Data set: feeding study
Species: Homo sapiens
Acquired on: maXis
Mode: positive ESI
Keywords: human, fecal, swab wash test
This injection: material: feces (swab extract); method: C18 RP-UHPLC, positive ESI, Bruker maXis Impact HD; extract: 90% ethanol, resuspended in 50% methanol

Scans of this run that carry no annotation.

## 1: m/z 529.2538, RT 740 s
Large:
529.2574, 283.1093, 267.1167, 255.1165, 237.1069, 209.0758, 197.0745, 195.0982, 181.0814, 137.0557, 123.0399
Medium:
339.1729, 269.1322, 223.0914

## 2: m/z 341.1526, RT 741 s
Large:
209.0754, 183.0614
Medium:
341.1504, 339.1697, 339.1365, 255.1177, 237.1078, 211.0918, 193.0830, 181.0826, 165.0527, 137.0570, 123.0405, 121.0617

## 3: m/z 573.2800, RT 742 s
Large:
571.2982, 329.1531, 313.1562, 311.1411, 295.1481, 267.1146, 255.1156, 237.1063, 209.0771, 197.0761, 195.0970, 181.0821, 137.0553, 123.0399

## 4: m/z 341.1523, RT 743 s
Large:
341.1504, 209.0761, 183.0601, 123.0402
Medium:
339.1360, 265.0976, 255.1168, 211.0945, 181.0812, 163.0705, 139.0737, 137.0916, 137.0567, 125.0213

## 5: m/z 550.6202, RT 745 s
Large:
550.6205
Medium:
237.1053, 197.0757, 195.0961, 123.0408
Small:
307.1461, 298.3442, 255.1171, 251.1201, 209.0748, 193.0811, 181.0804, 179.0655, 137.0562

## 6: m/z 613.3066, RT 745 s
Large:
341.1511, 329.1529, 311.1432, 295.1488, 255.1171, 237.1064, 223.0904, 209.0750, 197.0758, 193.0816, 183.0607, 181.0811, 137.0562, 123.0408

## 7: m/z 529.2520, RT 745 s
Large:
529.2549, 329.1536, 295.1493, 267.1161, 255.1166, 237.1068, 223.0893, 209.0754, 197.0764, 195.0966, 181.0820, 179.0670, 137.0566, 123.0406

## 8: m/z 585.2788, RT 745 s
Large:
341.1520, 329.1524, 323.1396, 311.1422, 295.1481, 255.1160, 237.1067, 209.0757, 197.0760, 195.0969, 183.0600, 181.0811, 137.0557, 123.0399

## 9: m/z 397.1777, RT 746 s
Large:
397.1776, 267.1146, 223.0910, 209.0757, 123.0407
Medium:
395.1987, 237.1069, 207.0966, 195.0989, 193.0807, 183.0599, 179.1001, 179.0646, 121.0602

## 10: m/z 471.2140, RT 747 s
Large:
267.1153, 255.1170, 237.1064, 223.0902, 209.0756, 197.0753, 195.0981, 193.0799, 181.0809, 123.0404
Medium:
469.2311, 309.1272, 283.1105, 251.0854

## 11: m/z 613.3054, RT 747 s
Large:
341.1527, 329.1522, 311.1425, 295.1472, 255.1161, 253.1382, 237.1079, 223.0905, 209.0765, 197.0779, 195.0957, 181.0807, 137.0558, 123.0397

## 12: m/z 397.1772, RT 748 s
Large:
397.1768, 267.1158, 237.1056, 223.0919, 209.0750, 193.0811, 123.0397
Medium:
265.1013, 197.0760, 181.0814, 179.1002, 163.0730, 137.0555, 123.0793

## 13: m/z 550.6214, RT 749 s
Large:
550.6202
Medium:
197.0749, 193.0814, 123.0400
Small:
307.1486, 293.1320, 255.1187, 251.1208, 237.1084, 223.0919, 209.0741, 195.0944, 181.0802, 137.0558

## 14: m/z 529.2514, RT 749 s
Large:
283.1098, 267.1159, 255.1169, 251.1205, 237.1057, 223.0900, 209.0747, 207.0951, 197.0756, 195.0950, 181.0809, 179.0667, 137.0560, 123.0393

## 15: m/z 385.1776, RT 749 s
Large:
255.1157, 183.0598, 123.0401
Medium:
385.1746, 256.1211, 253.1005, 237.1064, 223.0905, 209.0770, 197.0748, 181.0816, 179.0650, 137.0554, 121.0612

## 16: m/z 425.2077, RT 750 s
Large:
425.2104, 423.2303, 295.1472, 255.1176, 237.1067, 235.1278, 223.0906, 209.0761, 195.0956, 183.0612, 181.0802, 179.0658, 163.0696, 123.0400

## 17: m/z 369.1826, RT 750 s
Large:
369.1800, 237.1064, 209.0756, 197.0768, 183.0598, 181.0796, 179.0650, 123.0401
Medium:
367.2006, 367.1668, 255.1175, 223.0901, 195.0977, 177.0868

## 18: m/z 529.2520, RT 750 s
Large:
329.1516, 283.1115, 267.1154, 255.1171, 237.1039, 223.0905, 209.0756, 197.0741, 195.0965, 193.0819, 181.0802, 137.0555, 123.0403
Medium:
311.1424

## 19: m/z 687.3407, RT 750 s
Large:
685.4268, 387.1931, 385.1769, 381.1828, 329.1512, 325.1561, 255.1178, 211.0917, 209.0749, 197.0744, 195.0963, 181.0807, 137.0551, 123.0406

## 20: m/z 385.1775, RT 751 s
Large:
255.1163, 197.0758, 183.0598, 123.0400
Medium:
385.1750, 237.1052, 223.0902, 209.0759, 195.0960, 181.0803, 179.1026, 179.0638, 137.0545, 121.0628

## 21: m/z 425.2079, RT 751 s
Large:
425.2085, 423.2010, 295.1471, 255.1153, 237.1062, 235.1254, 223.0901, 195.0960, 193.0808, 183.0603, 181.0805, 179.0650, 137.0558, 123.0405

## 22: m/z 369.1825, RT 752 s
Large:
369.1817, 237.1045, 209.0754, 183.0610, 181.0809, 179.0647, 123.0410
Medium:
367.2015, 367.1656, 255.1180, 235.1276, 223.0917, 179.1003, 121.0620

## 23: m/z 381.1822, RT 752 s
Large:
381.1808, 379.1675, 237.1078, 223.0912, 209.0751, 195.0965, 193.0803, 179.1022, 179.0647, 123.0397
Medium:
379.2027, 323.1417, 137.0565, 121.0609

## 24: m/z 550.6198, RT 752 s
Large:
550.6198
Medium:
237.1069, 137.0552, 123.0397
Small:
298.3419, 295.1456, 295.1086, 255.1153, 211.0907, 209.0745, 197.0754, 195.0961, 193.0820, 181.0820

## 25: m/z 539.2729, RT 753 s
Large:
295.1469, 267.1164, 251.1228, 237.1049, 235.1251, 223.0910, 209.0754, 197.0764, 195.0970, 193.0805, 181.0809, 177.0844, 137.0560, 123.0405

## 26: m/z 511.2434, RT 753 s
Large:
511.2408, 509.2588, 267.1149, 265.1021, 237.1060, 223.0893, 221.1137, 209.0748, 207.0970, 197.0770, 193.0803, 181.0816, 179.0640, 123.0401

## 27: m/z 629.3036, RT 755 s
Large:
341.1494, 329.1529, 325.1569, 323.1394, 313.1568, 255.1158, 237.1068, 209.0758, 197.0760, 181.0821, 137.0559, 123.0406
Medium:
311.1433, 183.0591

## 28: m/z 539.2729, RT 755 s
Large:
539.2686, 537.2880, 295.1488, 295.1118, 282.2735, 251.1223, 237.1063, 235.1266, 209.0738, 195.0980, 193.0807, 181.0812, 179.0654, 123.0402

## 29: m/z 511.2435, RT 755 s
Large:
511.2459, 509.2342, 267.1166, 251.1217, 249.1078, 237.1052, 223.0913, 209.0752, 197.0758, 195.0971, 193.0818, 181.0811, 137.0553, 123.0394

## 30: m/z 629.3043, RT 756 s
Large:
341.1515, 329.1519, 323.1415, 295.1470, 255.1167, 237.1061, 209.0755, 197.0751, 195.0965, 183.0608, 181.0806, 137.0550, 123.0396
Medium:
313.1583

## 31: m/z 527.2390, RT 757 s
Large:
279.1171, 267.1168, 255.1178, 237.1059, 235.1268, 223.0909, 211.0924, 209.0756, 197.0761, 195.0947, 193.0806, 181.0807, 137.0542, 123.0402

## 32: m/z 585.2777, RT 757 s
Large:
341.1516, 329.1512, 325.1593, 313.1585, 295.1472, 237.1070, 223.0926, 209.0756, 197.0760, 195.0978, 193.0807, 181.0808, 137.0552, 123.0396

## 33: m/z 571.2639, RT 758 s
Large:
329.1525, 311.1419, 295.1465, 267.1161, 255.1165, 253.1011, 237.1057, 209.0757, 197.0748, 195.0958, 193.0806, 181.0815, 137.0548, 123.0401

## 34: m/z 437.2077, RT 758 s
Large:
437.2077, 435.2583, 435.2229, 435.1924, 251.0833, 237.1074, 235.1262, 209.0748, 195.0963, 193.0810, 181.0792, 179.0646, 123.0400, 121.0605

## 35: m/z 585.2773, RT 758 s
Large:
341.1515, 329.1527, 311.1434, 295.1429, 255.1156, 237.1064, 223.0916, 209.0745, 197.0757, 195.0953, 181.0809, 123.0401
Medium:
323.1421, 267.1164

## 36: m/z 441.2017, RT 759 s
Large:
255.1153, 251.1218, 237.1056, 235.1265, 223.0914, 209.0744, 195.0953, 193.0800, 181.0795, 179.0655, 137.0557, 123.0400
Medium:
295.1485, 183.0596

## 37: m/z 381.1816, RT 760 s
Large:
381.1819, 379.2039, 237.1050, 209.0741, 193.0812, 179.1008, 179.0645, 123.0396
Medium:
267.1144, 251.1213, 223.0890, 195.0959, 181.0807, 121.0617

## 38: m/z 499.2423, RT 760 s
Large:
295.1458, 255.1156, 253.1018, 237.1062, 223.0904, 209.0750, 197.0749, 195.0960, 193.0807, 181.0806, 137.0565, 123.0399, 121.0609
Medium:
235.1263

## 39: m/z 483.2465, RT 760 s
Large:
483.2493, 295.1465, 277.1358, 255.1169, 237.1055, 235.1245, 223.0894, 209.0748, 195.0968, 193.0806, 181.0796, 179.0646, 137.0558, 123.0398

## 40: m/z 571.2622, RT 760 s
Large:
329.1521, 313.1565, 311.1414, 295.1474, 267.1160, 255.1168, 251.1229, 237.1057, 209.0748, 197.0746, 195.0952, 181.0797, 137.0561, 123.0392

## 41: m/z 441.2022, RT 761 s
Large:
255.1170, 251.1202, 237.1057, 209.0739, 193.0808, 183.0598, 181.0798, 179.1022, 179.0654, 137.0550, 123.0403
Medium:
295.1470, 235.1266, 197.0751

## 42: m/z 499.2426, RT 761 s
Large:
295.1459, 255.1162, 237.1052, 235.1275, 209.0743, 197.0741, 195.0957, 181.0804, 179.0642, 123.0398
Medium:
499.2430, 309.1601, 193.0804, 137.0536

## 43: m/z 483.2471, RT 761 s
Large:
481.2339, 295.1465, 239.0844, 237.1060, 235.1265, 223.0895, 221.1132, 209.0749, 197.0746, 195.0954, 193.0793, 181.0809, 179.0656, 123.0397

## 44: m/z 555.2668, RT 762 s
Large:
552.6223, 311.1403, 295.1463, 255.1139, 253.1014, 237.1061, 209.0745, 197.0754, 195.0967, 193.0803, 181.0809, 177.0862, 137.0549, 123.0391

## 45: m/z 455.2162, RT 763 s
Large:
267.1154, 255.1155, 237.1060, 223.0913, 209.0755, 197.0758, 195.0974, 193.0817, 181.0830, 137.0548, 123.0398
Medium:
455.2161, 295.1458, 235.1248

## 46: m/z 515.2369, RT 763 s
Large:
513.2549, 267.1147, 255.1165, 237.1057, 209.0750, 197.0755, 195.0952, 183.0601, 181.0804, 179.0637, 137.0558, 123.0400
Medium:
253.1006, 165.0507

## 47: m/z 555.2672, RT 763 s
Large:
552.6260, 311.1430, 309.1255, 295.1457, 255.1166, 237.1053, 235.1295, 209.0749, 197.0747, 195.0964, 193.0794, 181.0803, 137.0543, 123.0398

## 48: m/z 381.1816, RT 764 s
Large:
381.1830, 379.1664, 223.0901, 209.0747, 195.0958, 193.0815, 181.0812, 179.0647, 123.0396
Medium:
379.2007, 237.1048, 179.1013, 165.0486, 121.0613

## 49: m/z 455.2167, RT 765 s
Large:
455.2190, 295.1488, 267.1162, 237.1056, 235.1259, 223.0902, 209.0751, 197.0746, 193.0804, 181.0817, 137.0562, 123.0401
Medium:
325.1583, 251.1195

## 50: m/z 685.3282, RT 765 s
Large:
385.1775, 369.1838, 341.1497, 329.1507, 323.1393, 311.1413, 255.1174, 237.1059, 223.0907, 209.0750, 197.0750, 195.0952, 137.0550, 123.0399

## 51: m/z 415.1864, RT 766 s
Large:
283.1109, 255.1143, 223.0894, 209.0756, 183.0609, 181.0796, 137.0555, 123.0413
Medium:
415.1872, 267.1150, 251.0846, 197.0748, 179.0643, 165.0494

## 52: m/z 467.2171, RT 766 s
Large:
465.2289, 267.1152, 251.1214, 237.1053, 235.1262, 223.0902, 209.0738, 207.0965, 195.0953, 193.0803, 181.0813, 179.0636, 137.0550, 123.0404

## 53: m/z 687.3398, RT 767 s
Large:
685.4272, 385.1762, 369.1823, 341.1504, 329.1507, 311.1420, 255.1154, 237.1068, 209.0762, 197.0752, 195.0962, 181.0800, 137.0554, 123.0395

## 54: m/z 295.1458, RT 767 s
Large:
237.1053, 179.0648
Medium:
295.1442, 293.1688, 293.1266, 238.1071, 235.1270, 235.0890, 223.0903, 221.1096, 207.0956, 195.0953, 183.0594, 123.0398

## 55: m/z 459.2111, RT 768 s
Large:
459.2169, 269.1323, 255.1143, 197.0757, 183.0584, 181.0804, 137.0558, 123.0390
Medium:
329.1475, 253.1371, 209.0722, 195.0959, 179.0638, 121.0604

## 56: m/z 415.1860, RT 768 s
Large:
255.1142, 223.0900, 209.0751, 197.0755, 123.0401
Medium:
283.1093, 267.1122, 251.0837, 211.0896, 207.0953, 195.0943, 183.0622, 138.0603, 137.0538

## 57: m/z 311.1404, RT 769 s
Large:
311.1403, 309.1605, 251.1208, 237.1070, 183.0597, 181.0803, 179.0652, 123.0401
Medium:
309.1256, 253.1357, 223.0919, 195.0978, 193.0791, 165.0860

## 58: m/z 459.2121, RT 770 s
Large:
255.1154, 237.1048, 197.0742, 183.0590, 181.0810, 137.0555, 123.0398
Medium:
269.1308, 267.1114, 253.1371, 253.0993, 209.0761, 195.0952, 193.0816

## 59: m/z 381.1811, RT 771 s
Large:
381.1809, 379.1978, 379.1666, 323.1393, 321.1242, 255.1157, 237.1059, 223.0897, 209.0747, 195.0954, 181.0803, 179.0655, 123.0396, 121.0607

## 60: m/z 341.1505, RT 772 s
Large:
209.0748, 183.0588
Medium:
341.1533, 339.1356, 311.1035, 265.0999, 255.1139, 237.1067, 210.0771, 197.0759, 181.0784, 137.0568, 123.0407, 121.0597
